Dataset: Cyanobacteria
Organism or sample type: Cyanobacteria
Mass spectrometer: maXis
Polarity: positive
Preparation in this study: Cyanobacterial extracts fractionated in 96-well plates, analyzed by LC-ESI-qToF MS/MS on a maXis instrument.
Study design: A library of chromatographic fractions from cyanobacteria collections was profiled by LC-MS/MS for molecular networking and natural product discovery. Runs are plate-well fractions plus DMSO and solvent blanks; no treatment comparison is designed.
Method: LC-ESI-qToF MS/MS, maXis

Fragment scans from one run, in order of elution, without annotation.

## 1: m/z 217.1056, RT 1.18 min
97.994 (498), 107.000 (248), 107.997 (162), 116.005 (194), 137.001 (999), 137.998 (217), 138.997 (179), 146.006 (427), 176.003 (160), 217.105 (196)

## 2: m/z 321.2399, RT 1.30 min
162.972 (999), 163.978 (94), 164.972 (89), 180.984 (124), 240.188 (84), 240.988 (413), 242.981 (100), 277.100 (77), 303.015 (80), 319.224 (94)

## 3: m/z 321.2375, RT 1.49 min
162.948 (142), 162.973 (999), 163.978 (128), 164.970 (113), 166.129 (91), 166.962 (142), 180.985 (249), 240.986 (482), 258.992 (84), 321.241 (123)

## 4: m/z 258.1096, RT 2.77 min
175.113 (116), 178.944 (155), 192.080 (101), 197.116 (304), 198.121 (154), 200.031 (105), 211.036 (108), 219.098 (999), 220.101 (115), 258.107 (364)

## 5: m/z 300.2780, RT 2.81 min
107.050 (85), 140.147 (145), 151.108 (97), 197.135 (91), 219.099 (130), 220.100 (102), 220.986 (169), 263.738 (129), 269.077 (84), 300.276 (999)

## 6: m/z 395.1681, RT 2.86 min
189.049 (293), 201.096 (117), 263.121 (104), 265.110 (134), 319.222 (99), 363.171 (109), 377.152 (113), 393.151 (392), 393.227 (236), 395.166 (999)

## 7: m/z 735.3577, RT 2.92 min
347.178 (92), 363.176 (146), 364.175 (79), 377.155 (176), 378.159 (66), 379.171 (999), 380.176 (192), 381.185 (169), 382.193 (78), 395.164 (57)

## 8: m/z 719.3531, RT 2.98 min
189.050 (79), 209.113 (82), 347.182 (61), 361.158 (80), 363.176 (999), 364.178 (252), 365.186 (89), 377.156 (260), 379.170 (562), 380.174 (113)

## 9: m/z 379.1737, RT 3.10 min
165.053 (91), 189.050 (143), 249.112 (130), 289.067 (203), 289.186 (82), 290.075 (96), 345.203 (108), 377.155 (533), 377.233 (176), 379.170 (999)

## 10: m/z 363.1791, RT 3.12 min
189.052 (651), 190.056 (70), 197.112 (41), 219.062 (37), 263.088 (41), 343.150 (33), 345.154 (40), 361.161 (999), 363.177 (247)

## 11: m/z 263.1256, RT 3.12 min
111.043 (33), 163.080 (33), 163.151 (31), 190.122 (41), 218.112 (38), 225.093 (33), 261.110 (75), 261.136 (102), 261.185 (59), 263.124 (999)

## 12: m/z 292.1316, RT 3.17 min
123.077 (61), 151.072 (138), 160.130 (73), 175.114 (83), 189.123 (70), 207.138 (93), 208.139 (83), 233.151 (71), 273.181 (96), 292.130 (999)

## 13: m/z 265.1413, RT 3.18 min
128.058 (71), 136.118 (67), 207.139 (91), 209.114 (67), 217.121 (69), 219.103 (67), 223.128 (106), 263.127 (75), 263.159 (216), 265.141 (999)

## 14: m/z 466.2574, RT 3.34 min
119.083 (114), 120.058 (107), 145.071 (114), 147.077 (110), 158.153 (127), 211.086 (116), 215.117 (107), 225.027 (114), 464.234 (183), 466.257 (999)

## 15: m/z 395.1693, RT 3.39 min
191.105 (66), 235.057 (59), 273.183 (66), 285.187 (83), 347.148 (83), 348.150 (79), 363.188 (72), 392.200 (60), 393.218 (106), 395.166 (999)

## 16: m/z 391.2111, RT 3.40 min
189.055 (105), 235.056 (214), 247.092 (130), 291.195 (99), 303.118 (211), 313.178 (99), 347.154 (167), 389.151 (120), 389.190 (243), 391.208 (999)

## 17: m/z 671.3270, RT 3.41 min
331.186 (909), 332.191 (284), 345.113 (252), 359.149 (134), 361.160 (261), 361.193 (113), 363.124 (999), 364.125 (220), 365.131 (111), 671.318 (121)

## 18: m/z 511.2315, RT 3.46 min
169.124 (190), 171.109 (170), 191.106 (196), 247.133 (176), 299.157 (181), 330.155 (261), 493.219 (241), 509.232 (178), 509.251 (250), 511.231 (999)

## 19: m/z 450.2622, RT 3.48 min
137.060 (85), 163.078 (121), 181.084 (79), 201.093 (122), 267.138 (96), 268.133 (80), 285.116 (80), 433.274 (110), 448.244 (154), 450.260 (999)

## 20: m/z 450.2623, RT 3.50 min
153.085 (107), 159.079 (105), 203.128 (114), 282.019 (110), 323.139 (166), 373.159 (112), 390.182 (112), 447.221 (147), 448.242 (472), 450.259 (999)

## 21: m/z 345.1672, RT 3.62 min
131.085 (80), 161.097 (69), 179.105 (70), 190.062 (218), 211.111 (96), 325.140 (91), 326.140 (78), 343.151 (999), 343.223 (317), 345.166 (833)

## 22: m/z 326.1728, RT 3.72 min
111.049 (109), 120.089 (119), 131.085 (107), 141.069 (105), 158.109 (107), 167.090 (133), 179.068 (149), 191.146 (103), 192.064 (103), 326.170 (999)

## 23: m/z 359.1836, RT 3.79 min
121.099 (120), 133.068 (105), 295.165 (104), 313.177 (999), 314.176 (209), 322.681 (97), 341.177 (113), 356.240 (100), 357.198 (323), 359.182 (592)

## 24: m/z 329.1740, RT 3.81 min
218.054 (14), 327.157 (379), 329.173 (999)

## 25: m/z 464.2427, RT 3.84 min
92.999 (138), 152.959 (126), 178.047 (120), 189.052 (165), 292.129 (389), 308.131 (136), 309.134 (122), 443.239 (175), 445.284 (122), 464.238 (999)

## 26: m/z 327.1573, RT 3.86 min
211.158 (34), 223.095 (43), 249.146 (110), 283.212 (36), 289.177 (53), 308.070 (33), 309.146 (35), 325.140 (45), 325.169 (39), 327.156 (999)

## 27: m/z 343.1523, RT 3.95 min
147.116 (55), 233.012 (79), 255.058 (82), 273.187 (93), 307.189 (75), 323.125 (54), 325.230 (79), 341.138 (80), 341.215 (135), 343.148 (999)

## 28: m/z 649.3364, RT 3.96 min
327.151 (84), 329.171 (999), 330.174 (178), 331.174 (68), 343.152 (579), 343.193 (83), 344.152 (73), 345.162 (119), 346.159 (78), 373.206 (77)

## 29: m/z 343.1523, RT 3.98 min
126.061 (77), 129.073 (81), 131.085 (134), 199.153 (93), 208.094 (106), 229.158 (87), 283.197 (81), 341.138 (225), 341.204 (117), 343.151 (999)

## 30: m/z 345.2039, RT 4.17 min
215.175 (146), 249.027 (95), 267.212 (101), 285.222 (178), 287.244 (132), 304.229 (105), 327.228 (126), 343.127 (122), 343.221 (999), 345.202 (922)
